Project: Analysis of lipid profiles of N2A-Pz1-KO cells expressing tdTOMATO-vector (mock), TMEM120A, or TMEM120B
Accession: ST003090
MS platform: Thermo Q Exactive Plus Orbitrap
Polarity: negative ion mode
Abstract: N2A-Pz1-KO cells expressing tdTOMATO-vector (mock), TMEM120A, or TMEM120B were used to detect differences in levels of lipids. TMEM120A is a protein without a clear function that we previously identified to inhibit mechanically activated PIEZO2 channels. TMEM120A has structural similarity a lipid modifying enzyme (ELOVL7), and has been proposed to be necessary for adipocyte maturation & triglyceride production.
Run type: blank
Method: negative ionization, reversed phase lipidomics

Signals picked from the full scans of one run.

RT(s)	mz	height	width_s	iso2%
531	309.146	6.2e4	16	-
532	226.058	6.7e4	16	-
532	231.139	1.9e4	15	-
533	307.195	3.9e4	13	-
533	445.224	2.0e4	12	-
534	381.232	2.9e4	10	-
534	383.169	2.6e4	13	-
536	234.150	2.1e4	9	-
537	346.145	6.4e4	13	-
537	283.228	5.5e4	53	-
537	585.209	2.1e4	13	-
538	220.027	7.7e4	37	-
539	503.206	3.3e4	16	-
539	353.214	2.9e4	11	-
539	424.177	1.7e4	18	-
540	404.338	4.3e4	13	-
541	418.214	2.5e4	18	-
541	472.364	1.8e4	12	-
544	279.158	1.9e4	9	-
544	261.188	1.9e4	9	-
545	303.179	2.0e4	9	-
545	363.176	1.9e4	7	-
546	200.174	7.6e4	11	-
546	295.158	1.7e4	4	-
546	281.173	5.9e4	11	-
546	226.058	5.4e4	3	-
546	295.228	4.0e4	33	-
546	405.247	1.7e4	14	-
547	305.195	3.5e4	11	-
548	374.014	1.8e4	21	-
549	381.226	2.9e4	11	-
550	250.153	4.0e4	10	-
551	281.212	3.6e4	23	-
551	435.252	2.2e4	19	-
553	223.028	4.5e4	10	-
553	440.998	2.7e4	87	-
553	241.057	2.3e4	7	-
553	274.145	2.6e4	16	-
553	330.265	1.9e4	15	-
554	240.059	3.4e4	11	-
554	315.254	2.6e4	24	-
556	321.211	6.3e4	12	-
556	206.163	2.8e4	9	-
556	213.186	6.8e4	6	-
558	388.307	3.2e4	13	-
559	497.002	2.2e4	38	-
560	339.290	3.3e4	13	-
560	545.355	2.5e4	9	-
562	327.156	2.0e4	18	-
563	264.034	3.0e4	37	-
563	430.354	2.6e4	9	-
563	226.058	6.0e4	17	-
563	619.020	2.4e4	81	-
564	211.170	4.8e4	36	-
564	412.343	3.3e4	15	-
564	411.085	3.0e4	25	-
565	220.027	7.5e4	7	-
566	365.233	2.0e4	8	-
567	295.189	3.2e4	11	-
567	527.182	2.3e4	10	-
568	313.238	3.5e4	26	-
568	319.210	1.8e4	9	-
568	409.088	2.5e4	30	-
569	445.180	3.5e4	9	-
569	428.338	2.3e4	15	-
571	220.027	7.9e4	6	-
571	363.176	3.9e4	12	-
571	305.195	2.7e4	12	-
571	524.299	1.8e4	8	-
573	356.187	4.1e4	12	-
573	261.188	2.3e4	11	-
573	298.247	4.6e4	39	-
573	388.155	2.0e4	10	-
574	254.961	2.1e4	8	-
576	351.215	2.4e4	10	-
577	270.216	5.7e4	12	-
578	264.034	3.0e4	6	-
578	489.277	2.4e4	11	-
580	220.028	7.0e4	3	-
580	226.058	6.3e4	15	-
581	410.328	2.0e4	12	-
586	264.034	3.7e4	7	-
588	278.176	3.4e4	17	-
589	220.028	7.1e4	4	-
590	437.267	2.1e4	12	-
591	537.016	5.5e4	169	-
591	665.355	2.0e4	22	-
593	484.270	1.8e4	13	-
593	240.059	4.5e4	11	-
593	314.078	2.6e4	10	-
594	241.057	2.6e4	11	-
594	272.231	2.0e4	11	-
595	327.254	1.8e4	30	-
595	223.028	5.1e4	10	-
596	309.146	1.7e4	17	-
596	400.977	1.8e4	7	-
597	315.075	1.8e4	9	-
597	432.369	3.6e4	13	-
597	240.063	1.7e4	12	-
598	295.189	3.2e4	20	-
598	377.192	1.8e4	10	-
599	593.020	2.3e4	133	-
602	306.135	2.7e4	9	-
603	241.217	6.9e4	13	-
603	349.242	2.9e4	11	-
606	253.145	1.7e4	32	-
606	599.032	1.7e4	10	-
608	239.060	4.6e4	4	-
608	552.035	2.1e4	16	-
609	389.270	4.9e4	21	-
610	226.058	7.5e4	29	-
610	381.205	5.2e4	11	-
610	795.276	3.5e4	9	-
610	341.270	2.4e4	13	-
610	470.756	2.1e4	13	-
611	633.036	3.6e4	155	-
611	767.244	1.8e4	6	-
611	251.202	1.8e4	20	-
611	390.273	1.8e4	11	-
611	681.298	4.8e4	6	-
611	757.330	4.1e4	11	-
611	463.208	2.3e4	8	-
612	671.267	6.3e4	10	38
612	699.291	3.4e4	10	-
612	271.020	2.3e4	31	-
612	395.189	1.7e4	7	-
612	361.219	3.2e4	10	-
612	796.278	1.8e4	10	-
613	235.022	5.7e4	30	-
613	394.976	2.4e4	5	-
613	345.226	4.3e4	12	-
613	321.205	4.1e4	12	-
613	356.187	3.8e4	10	-
614	323.220	7.3e4	11	-
614	381.337	2.9e4	12	-
614	344.230	2.5e4	9	-
614	682.301	1.7e4	9	-
615	388.029	6.1e4	174	-
615	286.039	2.0e4	15	-
615	347.242	6.3e4	12	-
615	303.235	5.6e4	9	-
615	237.038	1.9e4	88	-
615	347.011	1.8e4	84	-
615	261.003	1.8e4	19	-
616	471.262	3.7e4	10	-
616	405.225	2.7e4	11	-
616	417.322	2.3e4	11	-
616	267.052	2.0e4	72	-
616	523.001	1.8e4	9	-
616	487.226	1.7e4	6	-
616	346.245	3.4e4	10	-
616	485.003	2.8e4	31	-
616	456.017	2.1e4	8	-
617	203.946	7.8e4	88	-
617	306.045	7.4e4	94	-
617	234.026	6.4e4	99	-
618	313.275	2.9e4	12	-
618	337.205	2.2e4	10	-
619	433.317	2.6e4	11	-
619	362.960	1.8e4	32	-
621	213.186	7.6e4	3	-
622	387.004	2.8e4	38	-
622	266.151	4.6e4	40	-
623	450.045	2.1e4	75	-
624	403.000	4.0e4	203	-
626	201.026	8.0e4	10	-
626	213.186	6.8e4	5	-
626	314.242	2.1e4	10	-
626	389.001	2.0e4	23	-
627	226.058	7.4e4	13	-
627	289.219	4.7e4	9	-
627	233.030	3.5e4	50	-
627	385.007	2.2e4	7	-
628	264.034	4.6e4	73	-
628	323.190	2.2e4	11	-
629	391.208	6.2e4	12	-
629	333.226	4.9e4	9	-
629	473.211	4.1e4	10	-
629	555.214	3.1e4	10	-
630	332.230	2.1e4	10	-
631	238.037	4.7e4	79	-
631	420.965	2.4e4	15	-
632	419.257	1.8e4	13	-
633	297.047	1.9e4	12	-
633	315.075	3.6e4	11	-
633	348.966	2.2e4	43	-
633	361.257	2.2e4	13	-
634	201.026	7.9e4	11	-
634	317.250	2.0e4	11	-
634	223.028	2.0e4	12	-
635	314.078	6.1e4	9	-
636	239.060	6.5e4	12	-
636	422.962	2.0e4	13	-
637	232.975	7.3e4	22	-
639	314.082	2.2e4	10	-
640	521.137	7.3e4	11	24
640	304.052	2.4e4	67	-
642	461.116	5.4e4	10	-
642	260.045	5.5e4	93	-
643	418.967	2.6e4	49	-
644	239.129	2.5e4	12	-
645	203.946	7.3e4	38	-
645	302.221	2.0e4	15	-
647	226.058	7.7e4	18	-
647	239.060	2.8e4	2	-
648	278.033	2.1e4	66	-
648	473.283	1.9e4	11	-
649	299.259	4.4e4	11	-
651	282.976	1.8e4	46	-
651	335.220	2.2e4	10	-
655	201.026	7.1e4	16	-
655	517.029	2.7e4	46	-
656	323.220	5.4e4	10	-
656	243.953	4.2e4	50	-
656	473.306	1.8e4	20	-
657	487.226	1.9e4	13	-
657	337.205	1.7e4	11	-
659	405.223	2.8e4	12	-
659	339.233	2.8e4	11	-
659	347.242	2.2e4	10	-
659	205.943	2.2e4	67	-
659	463.285	1.9e4	9	-
660	232.975	6.7e4	3	-
660	327.254	2.2e4	12	-
662	362.982	4.8e4	142	-
663	306.135	2.2e4	11	-
663	305.049	5.7e4	84	-
663	403.264	2.3e4	13	-
664	375.275	3.4e4	17	-
664	207.995	2.8e4	73	-
665	280.236	4.0e4	11	-
666	221.024	7.6e4	3	-
666	232.975	6.8e4	5	-
666	270.252	4.7e4	21	-
666	358.995	2.6e4	81	-
667	226.058	7.7e4	11	-
667	396.218	4.3e4	8	-
667	268.236	2.4e4	17	-
667	353.023	3.8e4	110	-
667	635.291	2.2e4	12	-
668	204.036	5.8e4	54	-
670	203.946	7.2e4	15	-
670	201.026	7.8e4	14	-
670	315.075	2.3e4	11	-
671	223.028	2.6e4	12	-
672	423.384	1.9e4	16	-
673	240.059	2.3e4	10	-
674	531.045	6.2e4	146	-
674	218.958	2.2e4	31	-
674	225.062	2.1e4	10	-
675	286.039	2.7e4	15	-
675	507.369	2.1e4	6	-
675	225.995	1.8e4	24	-
676	235.023	4.4e4	2	-
676	209.004	4.0e4	168	-
677	289.034	2.0e4	13	-
677	307.998	3.1e4	21	-
677	472.004	2.4e4	8	-
678	264.034	4.2e4	4	-
678	435.026	3.8e4	105	-
678	613.048	3.0e4	85	-
678	347.051	2.4e4	5	-
678	306.026	6.9e4	68	-
678	320.997	3.7e4	154	-
678	390.001	3.6e4	42	-
678	322.982	2.3e4	22	-
679	200.859	2.9e4	15	-
679	351.252	2.0e4	19	-
679	258.901	3.9e4	21	-
679	230.939	3.1e4	62	-
679	252.998	3.0e4	22	-
679	296.008	2.9e4	15	-
679	387.348	2.7e4	7	-
679	344.979	1.9e4	5	-
680	307.041	5.3e4	75	-
680	232.085	4.1e4	33	-
680	467.244	3.1e4	7	-
681	239.034	5.1e4	6	-
682	387.273	7.6e4	3	-
690	614.544	5.1e4	3	-
690	362.266	6.4e4	3	-
691	288.997	6.2e4	4	-
692	211.134	6.2e4	2	-
692	352.219	4.5e4	4	-
693	260.045	5.7e4	10	-
693	645.260	7.4e4	9	-
693	389.269	3.4e4	9	-
694	343.266	7.9e4	2	-
694	482.257	5.7e4	5	-
694	432.867	3.9e4	5	-
694	534.000	6.8e4	11	-
694	225.150	4.6e4	3	-
694	747.252	4.4e4	7	-
694	389.289	4.0e4	4	-
694	377.236	3.7e4	11	-
694	651.232	3.6e4	6	-
694	222.010	2.0e4	11	-
695	234.026	6.1e4	38	-
695	569.229	6.0e4	7	-
695	207.031	4.3e4	11	-
695	242.082	2.9e4	12	-
695	305.248	2.7e4	4	-
695	354.213	2.5e4	5	-
695	299.259	2.4e4	6	-
695	345.281	5.2e4	13	-
695	386.276	4.5e4	7	-
695	230.939	4.2e4	8	-
695	283.028	3.6e4	10	-
695	379.283	3.2e4	9	-
695	202.950	2.7e4	2	-
695	236.042	2.6e4	4	-
695	298.156	2.4e4	9	-
695	473.306	2.3e4	7	-
696	387.273	6.7e4	12	-
696	410.993	3.1e4	4	-
696	267.233	2.5e4	12	-
696	263.037	2.3e4	6	-
696	344.285	1.9e4	7	-
696	229.942	3.7e4	6	-
696	245.984	2.6e4	5	-
696	482.756	2.4e4	7	-
697	233.044	2.4e4	7	-
697	666.251	2.4e4	6	-
697	532.930	1.9e4	5	-
697	283.255	3.9e4	5	-
697	205.050	2.9e4	6	-
697	203.023	2.7e4	8	-
697	339.243	2.6e4	5	-
697	297.005	2.5e4	5	-
697	727.265	1.8e4	12	-
697	304.989	1.8e4	9	-
697	239.067	1.8e4	5	-
698	445.255	5.0e4	11	-
698	239.034	4.9e4	7	-
698	306.045	4.3e4	37	-
698	261.024	3.6e4	30	-
698	231.978	3.6e4	7	-
698	207.995	2.7e4	29	-
698	264.034	2.8e4	11	-
698	341.269	2.1e4	20	-
698	444.964	2.0e4	32	-
698	374.014	1.9e4	11	-
699	235.022	4.4e4	38	-
699	237.038	1.8e4	21	-
699	530.933	1.7e4	4	-
700	307.041	3.5e4	8	-
700	208.991	3.9e4	36	-
700	418.967	2.3e4	22	-
700	218.006	2.1e4	27	-
700	237.041	2.1e4	9	-
700	261.002	2.1e4	22	-
700	239.096	2.0e4	9	-
700	241.145	1.9e4	24	-
701	480.985	1.9e4	5	-
701	440.998	1.8e4	30	-
701	609.261	1.7e4	8	-
702	219.030	5.5e4	35	-
702	432.051	3.2e4	18	-
702	315.075	2.6e4	2	-
702	793.170	2.0e4	8	-
702	205.087	2.5e4	9	-
702	224.028	1.8e4	11	-
703	388.029	6.3e4	37	-
703	317.225	2.3e4	8	-
703	240.059	7.7e4	9	-
703	820.189	2.7e4	9	-
704	404.267	2.1e4	10	-
704	314.078	2.3e4	9	-
704	347.011	1.9e4	9	-
704	297.005	1.8e4	12	-
704	206.938	1.8e4	20	-
705	552.035	1.8e4	6	-
706	236.042	1.8e4	29	-
706	209.990	1.7e4	12	-
707	403.264	7.1e4	13	-
707	373.275	4.0e4	26	-
707	215.129	2.0e4	26	-
708	355.285	4.7e4	10	-
708	336.964	1.7e4	22	-
710	331.266	5.4e4	12	-
710	433.255	4.5e4	12	-
710	472.004	2.3e4	17	-
711	352.255	2.8e4	10	-
711	209.004	5.0e4	38	-
711	515.257	2.4e4	16	-
712	271.255	2.3e4	10	-
713	403.000	3.9e4	36	-
713	400.993	2.2e4	17	-
713	619.020	2.0e4	24	-
714	376.976	2.0e4	25	-
715	613.048	3.4e4	32	-
715	318.974	2.5e4	33	-
716	369.997	3.1e4	5	-
716	470.032	3.6e4	28	-
717	633.035	3.2e4	32	-
717	271.020	3.0e4	25	-
717	452.016	2.0e4	22	-
717	347.011	1.8e4	13	-
717	465.431	1.8e4	13	-
718	255.197	2.2e4	7	-
